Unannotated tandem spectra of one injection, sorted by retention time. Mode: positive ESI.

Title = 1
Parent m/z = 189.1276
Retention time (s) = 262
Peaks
	(97.068,12)
	(107.029,10)
	(107.055,17)
	(121.072,21)
	(153.117,15)
	(161.062,12)
	(171.096,11)
	(189.130,100)

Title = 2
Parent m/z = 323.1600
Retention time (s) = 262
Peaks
	(119.090,10)
	(154.090,13)
	(159.057,18)
	(177.018,11)
	(215.145,18)
	(242.725,14)
	(247.121,19)
	(265.196,10)
	(265.248,16)
	(287.163,10)
	(304.197,12)
	(305.219,10)
	(307.152,14)
	(321.166,16)
	(321.212,20)
	(321.236,12)
	(321.269,11)
	(323.160,100)

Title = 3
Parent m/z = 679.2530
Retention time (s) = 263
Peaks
	(115.064,4)
	(260.805,3)
	(335.178,4)
	(337.102,56)
	(338.107,11)
	(339.114,7)
	(351.219,15)
	(352.211,6)
	(353.208,6)
	(353.230,5)
	(363.201,4)
	(365.038,4)
	(365.134,100)
	(365.195,5)
	(366.135,17)
	(367.192,5)
	(367.221,7)
	(439.195,5)

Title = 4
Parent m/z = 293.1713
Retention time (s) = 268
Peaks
	(95.083,55)
	(111.080,56)
	(123.043,75)
	(135.122,57)
	(163.063,100)
	(183.096,69)
	(184.097,47)
	(193.116,49)
	(219.111,60)
	(233.135,55)
	(233.187,52)
	(239.093,52)
	(275.192,64)
	(275.248,50)
	(277.118,53)
	(277.197,44)
	(287.086,58)
	(291.191,67)

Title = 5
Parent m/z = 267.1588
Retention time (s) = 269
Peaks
	(119.084,10)
	(173.175,9)
	(179.133,7)
	(184.994,8)
	(191.036,7)
	(201.054,9)
	(205.071,6)
	(209.120,7)
	(210.129,9)
	(247.240,7)
	(249.104,7)
	(249.144,16)
	(251.131,5)
	(251.162,5)
	(263.072,10)
	(265.148,7)
	(265.236,4)
	(267.155,100)

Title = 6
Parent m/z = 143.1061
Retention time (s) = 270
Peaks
	(97.087,30)
	(143.108,100)

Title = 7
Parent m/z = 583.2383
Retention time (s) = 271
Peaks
	(155.111,18)
	(159.120,15)
	(209.085,15)
	(261.098,13)
	(267.126,18)
	(267.159,20)
	(279.150,13)
	(337.103,26)
	(363.133,13)
	(391.186,13)
	(403.171,24)
	(463.169,31)
	(463.201,16)
	(523.215,44)
	(524.214,14)
	(580.335,39)
	(581.359,32)
	(583.230,100)

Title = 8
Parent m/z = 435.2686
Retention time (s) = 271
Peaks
	(167.060,4)
	(171.122,3)
	(177.014,4)
	(209.105,2)
	(227.116,3)
	(233.079,4)
	(235.129,3)
	(277.188,3)
	(281.098,3)
	(304.152,4)
	(305.168,3)
	(335.207,3)
	(375.204,4)
	(382.040,3)
	(415.233,3)
	(433.218,13)
	(433.257,31)
	(435.270,100)

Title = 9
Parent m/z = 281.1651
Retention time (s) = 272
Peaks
	(107.048,52)
	(153.148,53)
	(155.117,55)
	(160.123,65)
	(163.100,61)
	(175.145,87)
	(189.126,69)
	(197.063,100)
	(211.072,69)
	(212.063,60)
	(217.040,62)
	(221.150,63)
	(225.079,68)
	(238.041,58)
	(245.156,50)
	(247.089,53)
	(265.226,66)
	(279.203,88)

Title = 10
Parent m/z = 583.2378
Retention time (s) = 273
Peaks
	(123.041,6)
	(202.134,7)
	(267.159,17)
	(268.155,7)
	(311.262,7)
	(337.099,14)
	(343.161,7)
	(347.213,8)
	(403.167,9)
	(463.203,19)
	(523.147,8)
	(523.209,30)
	(524.187,6)
	(563.282,7)
	(580.333,9)
	(580.352,11)
	(581.350,25)
	(583.238,100)

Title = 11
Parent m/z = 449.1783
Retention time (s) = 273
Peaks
	(109.098,8)
	(165.085,9)
	(177.151,12)
	(211.145,9)
	(223.086,16)
	(227.124,8)
	(229.060,15)
	(233.081,15)
	(274.181,9)
	(279.154,13)
	(306.142,8)
	(327.155,8)
	(337.090,8)
	(349.210,9)
	(429.242,10)
	(447.183,10)
	(447.239,32)
	(449.177,100)

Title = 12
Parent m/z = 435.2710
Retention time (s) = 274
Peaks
	(95.084,4)
	(125.102,3)
	(190.113,4)
	(227.124,3)
	(249.148,6)
	(261.113,7)
	(294.150,3)
	(295.104,4)
	(332.187,3)
	(344.153,4)
	(389.145,3)
	(389.252,4)
	(399.229,6)
	(415.242,5)
	(417.265,5)
	(421.354,3)
	(433.254,30)
	(435.269,100)

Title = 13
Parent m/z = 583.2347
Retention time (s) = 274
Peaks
	(196.115,14)
	(223.100,20)
	(267.072,17)
	(267.153,43)
	(299.123,22)
	(325.201,13)
	(337.106,18)
	(365.138,25)
	(404.168,15)
	(463.188,33)
	(523.213,44)
	(524.216,21)
	(580.298,20)
	(580.357,35)
	(581.284,25)
	(581.320,15)
	(581.369,20)
	(583.227,100)

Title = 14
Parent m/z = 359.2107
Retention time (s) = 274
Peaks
	(105.015,16)
	(105.037,30)
	(121.098,14)
	(145.016,15)
	(147.111,14)
	(161.128,23)
	(163.071,100)
	(173.111,20)
	(175.097,29)
	(189.103,15)
	(191.091,16)
	(225.080,15)
	(247.127,17)
	(263.222,15)
	(272.200,15)
	(325.155,23)
	(339.176,16)
	(357.172,17)

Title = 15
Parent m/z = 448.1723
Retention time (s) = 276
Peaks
	(89.060,25)
	(105.035,19)
	(149.058,71)
	(150.026,23)
	(191.066,25)
	(193.086,100)
	(227.133,31)
	(237.070,33)
	(241.134,28)
	(246.140,20)
	(250.169,16)
	(259.160,16)
	(341.097,33)
	(342.112,21)
	(411.204,20)
	(429.168,17)
	(429.241,44)
	(446.239,22)

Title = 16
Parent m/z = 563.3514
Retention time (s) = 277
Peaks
	(249.141,13)
	(262.105,11)
	(277.168,11)
	(301.083,11)
	(323.183,7)
	(335.195,8)
	(337.107,10)
	(353.098,45)
	(354.098,10)
	(363.219,11)
	(365.123,10)
	(441.206,9)
	(447.274,9)
	(449.296,12)
	(505.314,10)
	(543.309,10)
	(561.333,51)
	(563.351,100)

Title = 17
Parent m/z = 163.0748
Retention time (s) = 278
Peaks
	(105.031,47)
	(163.077,100)

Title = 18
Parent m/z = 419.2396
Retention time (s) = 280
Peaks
	(125.099,4)
	(227.122,24)
	(228.074,5)
	(229.145,13)
	(241.145,5)
	(245.132,12)
	(261.111,6)
	(263.136,5)
	(307.189,4)
	(327.137,6)
	(361.230,7)
	(399.176,5)
	(399.230,24)
	(400.227,13)
	(417.167,7)
	(417.227,16)
	(417.260,15)
	(419.239,100)

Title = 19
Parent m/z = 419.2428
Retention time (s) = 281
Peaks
	(110.106,3)
	(163.057,3)
	(171.109,5)
	(172.089,3)
	(197.028,3)
	(203.099,4)
	(227.127,10)
	(245.140,5)
	(250.138,3)
	(305.174,4)
	(361.227,3)
	(373.232,3)
	(390.153,3)
	(399.241,14)
	(399.280,3)
	(400.242,8)
	(417.224,11)
	(419.238,100)

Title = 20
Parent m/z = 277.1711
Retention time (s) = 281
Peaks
	(97.104,55)
	(127.099,53)
	(146.064,73)
	(149.088,34)
	(149.139,47)
	(190.067,55)
	(205.131,37)
	(207.093,54)
	(217.163,42)
	(219.251,37)
	(223.063,36)
	(233.147,36)
	(248.170,36)
	(257.275,36)
	(259.185,37)
	(275.156,45)
	(275.183,44)
	(275.279,100)

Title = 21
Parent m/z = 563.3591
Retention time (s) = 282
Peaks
	(262.111,4)
	(264.080,4)
	(277.165,6)
	(279.174,4)
	(298.161,4)
	(319.181,3)
	(337.112,7)
	(338.100,5)
	(353.090,10)
	(361.230,4)
	(365.128,5)
	(373.186,4)
	(403.200,5)
	(447.246,7)
	(507.244,4)
	(561.261,7)
	(561.337,23)
	(563.361,100)

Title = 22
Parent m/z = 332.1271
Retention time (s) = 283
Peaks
	(97.099,11)
	(105.031,9)
	(149.061,77)
	(150.067,16)
	(165.055,100)
	(166.056,14)
	(171.102,7)
	(189.111,38)
	(205.115,5)
	(279.197,7)
	(279.219,5)
	(279.236,6)
	(295.233,7)
	(297.213,6)
	(313.122,6)
	(313.202,27)
	(314.208,9)
	(315.205,7)

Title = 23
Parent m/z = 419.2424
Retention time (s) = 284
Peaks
	(115.064,8)
	(209.121,11)
	(215.141,7)
	(217.135,7)
	(233.125,10)
	(234.071,7)
	(261.105,10)
	(271.136,7)
	(290.150,9)
	(361.229,8)
	(399.248,9)
	(402.199,7)
	(403.234,10)
	(411.036,7)
	(417.155,11)
	(417.228,25)
	(417.264,21)
	(419.244,100)

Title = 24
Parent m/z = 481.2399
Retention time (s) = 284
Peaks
	(179.089,29)
	(227.100,25)
	(233.111,29)
	(247.120,25)
	(250.101,25)
	(261.119,41)
	(279.129,31)
	(293.090,29)
	(299.275,28)
	(301.125,23)
	(363.216,26)
	(381.156,25)
	(463.298,33)
	(478.331,24)
	(479.162,24)
	(479.246,100)
	(479.292,24)
	(479.343,29)

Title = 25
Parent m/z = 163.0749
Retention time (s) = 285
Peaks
	(100.024,14)
	(105.035,52)
	(106.034,14)
	(163.078,100)

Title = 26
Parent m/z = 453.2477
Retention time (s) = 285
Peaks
	(123.041,6)
	(137.090,5)
	(163.112,7)
	(179.105,6)
	(225.140,5)
	(227.101,8)
	(229.129,8)
	(241.129,6)
	(251.170,8)
	(279.146,5)
	(283.141,5)
	(334.183,5)
	(433.250,7)
	(451.155,9)
	(451.188,13)
	(451.221,18)
	(451.270,36)
	(453.246,100)

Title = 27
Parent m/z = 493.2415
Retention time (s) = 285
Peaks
	(99.043,6)
	(117.073,4)
	(149.131,4)
	(150.102,4)
	(177.126,3)
	(191.104,4)
	(207.065,3)
	(226.113,4)
	(239.172,4)
	(249.109,8)
	(275.203,7)
	(302.997,4)
	(336.231,3)
	(475.311,5)
	(476.312,4)
	(491.266,20)
	(491.315,5)
	(493.243,100)

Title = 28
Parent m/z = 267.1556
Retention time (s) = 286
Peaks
	(85.062,5)
	(101.053,7)
	(113.099,6)
	(117.056,6)
	(119.085,5)
	(123.045,6)
	(135.081,5)
	(155.053,5)
	(163.081,9)
	(174.060,6)
	(205.190,7)
	(213.111,5)
	(230.133,6)
	(231.204,6)
	(235.082,6)
	(249.145,7)
	(260.156,5)
	(267.154,100)

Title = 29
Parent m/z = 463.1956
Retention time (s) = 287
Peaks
	(139.076,4)
	(177.126,3)
	(233.084,6)
	(261.101,4)
	(266.102,3)
	(267.137,3)
	(284.087,3)
	(303.153,4)
	(317.142,3)
	(320.162,3)
	(321.137,5)
	(321.160,4)
	(347.108,11)
	(348.112,4)
	(379.222,3)
	(415.224,3)
	(461.249,10)
	(463.193,100)

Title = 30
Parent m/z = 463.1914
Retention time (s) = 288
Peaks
	(110.038,4)
	(207.099,6)
	(223.101,5)
	(227.112,6)
	(231.121,5)
	(233.075,6)
	(244.077,6)
	(251.122,5)
	(261.103,9)
	(273.145,6)
	(277.162,7)
	(299.039,4)
	(301.215,6)
	(347.106,12)
	(430.336,5)
	(461.183,5)
	(461.235,20)
	(463.193,100)

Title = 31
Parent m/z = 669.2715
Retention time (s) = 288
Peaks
	(169.096,16)
	(267.051,13)
	(277.180,13)
	(309.147,12)
	(337.083,19)
	(337.106,19)
	(353.218,14)
	(353.233,13)
	(369.156,12)
	(429.176,17)
	(489.203,26)
	(513.198,12)
	(549.218,13)
	(609.245,23)
	(610.225,17)
	(667.290,12)
	(667.344,23)
	(669.266,100)

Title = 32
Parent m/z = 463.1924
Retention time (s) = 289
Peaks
	(117.071,5)
	(166.086,5)
	(170.072,6)
	(218.027,5)
	(233.082,12)
	(255.156,8)
	(269.137,5)
	(273.168,8)
	(277.213,5)
	(359.219,7)
	(425.274,9)
	(443.277,10)
	(444.275,9)
	(445.293,8)
	(446.262,5)
	(461.250,18)
	(461.285,16)
	(463.195,100)

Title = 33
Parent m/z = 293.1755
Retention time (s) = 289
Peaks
	(91.058,25)
	(105.066,25)
	(133.105,22)
	(137.136,27)
	(151.062,35)
	(177.124,31)
	(177.158,28)
	(179.132,23)
	(197.121,21)
	(205.091,25)
	(217.190,31)
	(235.125,21)
	(257.156,23)
	(271.001,25)
	(277.198,26)
	(291.129,28)
	(291.202,24)
	(293.176,100)

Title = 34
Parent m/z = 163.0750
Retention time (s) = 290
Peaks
	(105.023,33)
	(105.034,42)
	(106.036,12)
	(119.091,5)
	(163.071,100)

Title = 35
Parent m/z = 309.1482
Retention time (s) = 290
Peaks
	(99.047,32)
	(111.083,25)
	(125.092,36)
	(145.082,22)
	(189.120,18)
	(191.142,23)
	(214.165,31)
	(263.070,19)
	(269.099,22)
	(269.136,63)
	(271.174,29)
	(273.186,22)
	(275.208,22)
	(291.156,21)
	(293.225,18)
	(307.143,52)
	(307.182,100)
	(309.146,18)

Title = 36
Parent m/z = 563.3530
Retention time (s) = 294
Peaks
	(109.071,11)
	(189.108,13)
	(209.120,10)
	(261.105,8)
	(267.153,10)
	(268.156,8)
	(319.178,9)
	(337.109,17)
	(338.062,9)
	(352.215,9)
	(365.137,9)
	(383.289,20)
	(384.291,9)
	(384.318,8)
	(447.272,11)
	(560.314,15)
	(561.339,68)
	(563.357,100)

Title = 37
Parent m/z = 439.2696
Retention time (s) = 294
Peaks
	(97.101,47)
	(122.096,45)
	(125.097,41)
	(133.093,42)
	(155.058,52)
	(174.103,61)
	(237.097,44)
	(249.133,43)
	(268.123,52)
	(291.171,42)
	(291.236,47)
	(333.117,46)
	(333.245,50)
	(351.164,51)
	(403.234,62)
	(421.192,75)
	(437.229,100)
	(437.277,100)

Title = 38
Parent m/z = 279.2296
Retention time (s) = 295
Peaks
	(91.053,40)
	(93.063,38)
	(95.084,59)
	(109.104,56)
	(121.105,49)
	(127.115,72)
	(139.077,51)
	(149.132,35)
	(163.112,53)
	(165.094,37)
	(183.061,41)
	(183.106,63)
	(195.133,57)
	(204.091,35)
	(223.171,34)
	(233.227,47)
	(261.218,100)
	(277.172,94)

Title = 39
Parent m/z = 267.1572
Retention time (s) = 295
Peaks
	(93.054,6)
	(123.046,6)
	(123.115,6)
	(129.909,7)
	(151.074,4)
	(164.993,4)
	(165.089,5)
	(175.109,5)
	(179.142,5)
	(187.104,6)
	(189.130,6)
	(193.057,7)
	(204.148,5)
	(206.101,7)
	(249.151,10)
	(251.159,4)
	(265.216,5)
	(267.154,100)

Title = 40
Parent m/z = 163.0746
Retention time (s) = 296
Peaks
	(105.031,100)
	(106.037,29)

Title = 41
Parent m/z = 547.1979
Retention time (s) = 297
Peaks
	(111.080,5)
	(137.094,5)
	(193.124,7)
	(217.133,5)
	(233.076,21)
	(234.075,6)
	(261.110,10)
	(309.180,5)
	(321.235,5)
	(335.082,5)
	(337.058,16)
	(337.104,100)
	(338.110,22)
	(339.110,6)
	(427.271,5)
	(527.283,5)
	(544.327,7)
	(545.331,29)

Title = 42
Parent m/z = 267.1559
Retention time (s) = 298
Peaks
	(81.072,5)
	(107.086,4)
	(131.080,4)
	(135.082,4)
	(137.093,8)
	(169.110,4)
	(169.167,4)
	(185.116,4)
	(199.101,6)
	(203.180,4)
	(215.008,4)
	(228.033,3)
	(244.963,3)
	(249.137,11)
	(249.176,4)
	(251.175,4)
	(265.215,6)
	(267.155,100)

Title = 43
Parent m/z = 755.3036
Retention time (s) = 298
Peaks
	(94.069,5)
	(167.088,5)
	(253.156,8)
	(365.135,4)
	(469.221,4)
	(515.225,9)
	(523.274,4)
	(575.213,7)
	(635.216,5)
	(635.275,9)
	(636.274,4)
	(695.209,7)
	(695.282,22)
	(696.317,7)
	(711.961,7)
	(753.403,5)
	(753.451,6)
	(755.306,100)

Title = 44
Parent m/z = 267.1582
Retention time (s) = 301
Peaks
	(99.080,5)
	(107.064,3)
	(167.113,8)
	(176.109,8)
	(179.141,5)
	(197.087,3)
	(216.104,7)
	(232.141,7)
	(244.209,5)
	(249.095,2)
	(251.132,9)
	(251.168,7)
	(251.190,3)
	(265.143,5)
	(267.154,100)

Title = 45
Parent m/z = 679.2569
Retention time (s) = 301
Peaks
	(267.116,4)
	(335.214,7)
	(337.104,47)
	(338.096,12)
	(351.207,5)
	(362.247,4)
	(365.059,4)
	(365.133,100)
	(366.086,4)
	(366.144,16)
	(367.204,4)
	(393.229,4)
	(435.209,5)
	(449.167,4)
	(517.280,4)
	(676.399,5)
	(677.390,7)
	(677.458,4)

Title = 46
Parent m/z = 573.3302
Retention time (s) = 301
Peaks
	(227.125,13)
	(246.146,12)
	(261.109,92)
	(333.195,15)
	(335.214,18)
	(336.211,10)
	(336.994,11)
	(337.104,100)
	(338.109,13)
	(365.142,43)
	(365.234,10)
	(366.162,11)
	(387.235,11)
	(537.344,10)
	(555.210,9)
	(555.364,10)
	(571.276,12)
	(571.324,15)

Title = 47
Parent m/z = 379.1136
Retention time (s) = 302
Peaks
	(81.073,4)
	(146.106,4)
	(153.088,5)
	(176.154,4)
	(179.069,5)
	(189.098,5)
	(193.161,4)
	(195.112,4)
	(203.153,4)
	(221.081,5)
	(245.164,5)
	(247.047,6)
	(277.171,4)
	(281.079,5)
	(355.185,6)
	(363.229,4)
	(377.167,5)
	(379.113,100)

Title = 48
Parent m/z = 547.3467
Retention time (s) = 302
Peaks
	(143.101,9)
	(189.112,30)
	(217.136,11)
	(227.125,15)
	(233.077,16)
	(245.139,14)
	(337.104,100)
	(338.108,26)
	(359.243,31)
	(369.227,17)
	(387.233,45)
	(388.242,9)
	(511.319,9)
	(529.345,27)
	(530.340,10)
	(545.295,13)
	(545.345,33)
	(547.353,72)

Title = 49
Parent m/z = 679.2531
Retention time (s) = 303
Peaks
	(249.142,7)
	(335.212,9)
	(337.030,9)
	(337.103,89)
	(338.107,35)
	(363.070,7)
	(363.157,8)
	(364.974,7)
	(365.045,9)
	(365.129,100)
	(365.235,7)
	(366.097,9)
	(366.136,48)
	(366.188,8)
	(367.140,16)
	(411.228,9)
	(677.321,8)
	(677.387,17)

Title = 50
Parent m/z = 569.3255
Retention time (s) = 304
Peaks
	(99.045,26)
	(99.071,29)
	(171.108,44)
	(172.045,26)
	(227.126,34)
	(251.113,30)
	(253.094,33)
	(255.051,28)
	(257.143,26)
	(261.117,31)
	(325.092,30)
	(333.165,30)
	(363.208,32)
	(566.300,45)
	(566.336,36)
	(566.374,65)
	(567.306,100)
	(567.361,27)

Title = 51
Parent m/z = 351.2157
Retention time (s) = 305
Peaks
	(105.069,50)
	(123.052,70)
	(125.069,65)
	(127.080,68)
	(139.112,53)
	(153.130,50)
	(165.048,52)
	(172.105,57)
	(211.108,68)
	(223.048,57)
	(224.871,50)
	(289.191,75)
	(303.152,50)
	(315.177,50)
	(321.157,56)
	(333.215,53)
	(349.186,100)
	(349.223,52)

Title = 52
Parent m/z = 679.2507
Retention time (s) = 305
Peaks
	(205.109,5)
	(227.123,6)
	(316.276,7)
	(335.208,6)
	(337.103,78)
	(337.209,6)
	(337.234,8)
	(338.093,7)
	(338.110,8)
	(365.071,8)
	(365.136,100)
	(366.139,19)
	(369.181,5)
	(437.196,5)
	(677.317,6)
	(677.372,7)
	(677.396,9)
	(677.454,6)

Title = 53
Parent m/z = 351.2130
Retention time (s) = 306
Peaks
	(95.091,14)
	(107.092,13)
	(113.060,13)
	(133.107,11)
	(142.094,11)
	(163.106,13)
	(215.042,11)
	(241.080,11)
	(275.130,14)
	(278.155,10)
	(279.162,12)
	(291.205,12)
	(333.198,13)
	(335.176,11)
	(349.164,21)
	(349.204,21)
	(349.234,40)
	(351.211,100)

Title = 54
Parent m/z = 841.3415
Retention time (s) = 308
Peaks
	(169.103,5)
	(205.129,4)
	(261.160,5)
	(279.178,15)
	(333.206,5)
	(339.190,5)
	(351.151,4)
	(421.179,5)
	(483.252,5)
	(542.241,8)
	(601.261,7)
	(721.235,5)
	(721.303,9)
	(781.331,24)
	(782.272,5)
	(782.336,13)
	(839.365,4)
	(841.339,100)

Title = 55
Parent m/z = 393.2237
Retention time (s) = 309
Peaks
	(105.037,30)
	(123.041,36)
	(133.105,24)
	(149.016,23)
	(179.127,21)
	(215.059,21)
	(219.178,20)
	(233.082,26)
	(234.086,22)
	(235.036,21)
	(236.154,23)
	(241.054,20)
	(254.075,40)
	(257.173,23)
	(301.210,20)
	(370.132,24)
	(377.250,23)
	(391.219,100)

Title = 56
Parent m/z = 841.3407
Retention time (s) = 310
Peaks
	(167.083,6)
	(239.145,7)
	(339.171,9)
	(385.264,8)
	(422.188,6)
	(427.143,6)
	(524.292,6)
	(541.230,10)
	(601.251,16)
	(661.252,7)
	(661.285,12)
	(721.274,9)
	(721.312,17)
	(781.265,8)
	(781.336,17)
	(782.316,8)
	(838.248,7)
	(841.341,100)

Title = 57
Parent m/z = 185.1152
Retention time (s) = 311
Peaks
	(108.958,10)
	(116.986,11)
	(129.124,14)
	(163.120,10)
	(167.104,10)
	(185.114,100)

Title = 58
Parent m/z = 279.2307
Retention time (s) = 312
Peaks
	(95.084,68)
	(113.096,21)
	(163.114,31)
	(165.092,32)
	(177.120,36)
	(181.120,28)
	(191.088,24)
	(192.145,20)
	(192.999,26)
	(221.217,47)
	(233.124,68)
	(233.155,27)
	(238.085,37)
	(243.207,25)
	(244.211,39)
	(245.109,26)
	(261.072,25)
	(279.227,100)

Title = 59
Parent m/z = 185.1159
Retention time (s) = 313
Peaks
	(153.086,5)
	(166.120,13)
	(167.107,10)
	(185.114,100)

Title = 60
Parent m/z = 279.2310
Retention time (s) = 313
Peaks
	(81.085,17)
	(95.089,15)
	(97.067,11)
	(109.101,16)
	(121.100,17)
	(131.086,12)
	(135.112,14)
	(169.087,12)
	(173.085,12)
	(181.122,14)
	(195.133,17)
	(233.130,11)
	(235.080,11)
	(245.155,15)
	(261.212,11)
	(261.249,11)
	(277.211,13)
	(279.228,100)

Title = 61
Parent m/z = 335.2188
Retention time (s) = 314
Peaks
	(104.031,2)
	(119.080,2)
	(123.085,3)
	(143.107,2)
	(151.098,2)
	(154.978,2)
	(169.100,2)
	(177.082,2)
	(198.158,3)
	(212.986,2)
	(252.996,2)
	(253.074,2)
	(261.022,2)
	(265.262,2)
	(280.846,2)
	(293.175,2)
	(297.230,3)
	(335.216,100)

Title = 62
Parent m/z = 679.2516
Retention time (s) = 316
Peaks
	(227.128,5)
	(321.202,4)
	(335.221,13)
	(337.105,50)
	(338.110,19)
	(365.025,5)
	(365.138,100)
	(365.228,6)
	(366.082,8)
	(366.143,26)
	(367.155,4)
	(367.207,9)
	(381.118,11)
	(494.230,4)
	(677.318,5)
	(677.368,7)
	(677.405,4)
	(677.444,4)

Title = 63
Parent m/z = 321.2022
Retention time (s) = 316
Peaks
	(97.068,6)
	(147.018,6)
	(160.973,6)
	(165.045,6)
	(176.064,5)
	(176.089,4)
	(185.095,6)
	(199.152,4)
	(259.173,8)
	(261.092,4)
	(261.111,6)
	(263.080,5)
	(264.197,4)
	(275.899,5)
	(299.120,6)
	(319.185,35)
	(319.303,6)
	(321.204,100)

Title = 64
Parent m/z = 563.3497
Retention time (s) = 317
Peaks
	(153.088,17)
	(194.009,26)
	(195.120,19)
	(211.089,18)
	(249.126,22)
	(251.093,20)
	(253.145,22)
	(261.108,16)
	(335.206,16)
	(337.102,45)
	(338.092,16)
	(361.217,16)
	(447.256,39)
	(489.281,24)
	(505.301,27)
	(560.331,23)
	(561.258,47)
	(561.331,100)

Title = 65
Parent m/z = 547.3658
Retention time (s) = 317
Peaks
	(227.134,15)
	(233.076,32)
	(237.178,9)
	(247.091,8)
	(261.111,13)
	(321.086,9)
	(335.216,14)
	(337.059,16)
	(337.106,88)
	(337.246,8)
	(338.105,16)
	(385.209,9)
	(529.331,13)
	(531.370,9)
	(545.296,28)
	(545.330,44)
	(545.382,14)
	(547.359,100)

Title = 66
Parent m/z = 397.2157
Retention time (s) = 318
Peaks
	(95.081,18)
	(119.087,18)
	(137.056,19)
	(148.057,19)
	(155.109,34)
	(176.807,23)
	(183.099,20)
	(201.127,22)
	(207.100,21)
	(227.127,19)
	(243.176,21)
	(311.247,26)
	(335.130,18)
	(337.230,26)
	(369.200,38)
	(379.254,34)
	(395.159,42)
	(397.219,100)

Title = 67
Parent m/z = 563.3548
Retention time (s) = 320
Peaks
	(209.069,8)
	(251.132,9)
	(259.128,8)
	(297.161,14)
	(323.138,9)
	(337.087,10)
	(337.112,13)
	(337.168,9)
	(343.177,14)
	(365.137,9)
	(417.210,10)
	(445.261,9)
	(447.260,15)
	(448.269,9)
	(561.208,22)
	(561.269,23)
	(561.327,85)
	(563.348,100)

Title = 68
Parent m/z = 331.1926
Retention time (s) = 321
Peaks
	(93.070,22)
	(105.034,23)
	(107.086,14)
	(118.079,17)
	(123.122,20)
	(141.093,13)
	(149.019,17)
	(149.058,100)
	(161.128,13)
	(173.096,13)
	(175.092,15)
	(211.063,15)
	(255.235,14)
	(257.130,16)
	(277.221,32)
	(279.234,13)
	(296.242,19)
	(311.217,13)

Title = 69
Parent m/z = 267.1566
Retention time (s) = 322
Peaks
	(93.066,7)
	(125.057,4)
	(139.143,4)
	(151.114,5)
	(175.106,4)
	(183.129,4)
	(189.042,5)
	(249.148,2)
	(249.178,5)
	(250.135,8)
	(250.167,3)
	(251.189,13)
	(259.155,6)
	(263.997,4)
	(265.134,4)
	(265.171,3)
	(267.154,100)

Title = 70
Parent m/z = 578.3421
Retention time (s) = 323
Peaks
	(135.083,7)
	(149.058,7)
	(189.109,6)
	(261.111,48)
	(262.114,15)
	(263.131,8)
	(265.140,17)
	(267.156,26)
	(319.184,7)
	(337.104,100)
	(338.108,50)
	(339.114,7)
	(361.202,6)
	(365.231,6)
	(417.226,7)
	(461.258,6)
	(575.287,7)
	(575.365,6)

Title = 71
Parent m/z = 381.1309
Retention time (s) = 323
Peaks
	(95.087,32)
	(123.001,30)
	(131.114,25)
	(177.164,31)
	(193.120,71)
	(205.030,23)
	(207.139,26)
	(231.140,30)
	(291.189,38)
	(343.269,26)
	(345.239,27)
	(347.261,29)
	(363.111,27)
	(363.227,31)
	(363.257,35)
	(379.085,68)
	(379.119,100)
	(379.219,39)

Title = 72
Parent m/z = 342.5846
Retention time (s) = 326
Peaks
	(105.034,100)
	(106.036,9)
	(149.060,86)
	(150.067,6)
	(163.046,6)
	(163.074,35)
	(193.012,5)
	(194.974,6)
	(200.983,5)
	(212.986,5)
	(238.992,10)
	(239.006,11)
	(265.017,8)
	(266.026,5)
	(281.036,8)
	(283.021,52)
	(284.033,9)
	(285.019,6)

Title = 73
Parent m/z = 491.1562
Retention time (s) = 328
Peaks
	(105.037,64)
	(149.058,55)
	(150.065,14)
	(160.989,39)
	(197.008,28)
	(285.063,18)
	(334.091,100)
	(335.104,18)
	(371.051,16)
	(371.086,35)
	(389.098,10)
	(390.097,13)
	(475.105,46)
	(476.100,10)
	(476.139,10)
	(488.304,13)
	(489.268,14)
	(489.310,21)

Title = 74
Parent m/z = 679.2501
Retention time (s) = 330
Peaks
	(337.104,52)
	(338.080,4)
	(338.112,7)
	(339.107,3)
	(363.120,2)
	(365.062,6)
	(365.134,100)
	(365.232,4)
	(366.136,20)
	(677.429,3)

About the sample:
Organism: Homo sapiens
Mass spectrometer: maXis
Extract: 80% methanol
Method: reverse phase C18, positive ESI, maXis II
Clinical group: deceased
Material: skin swab
Treatment: decomposition of donor body outdoors
Project: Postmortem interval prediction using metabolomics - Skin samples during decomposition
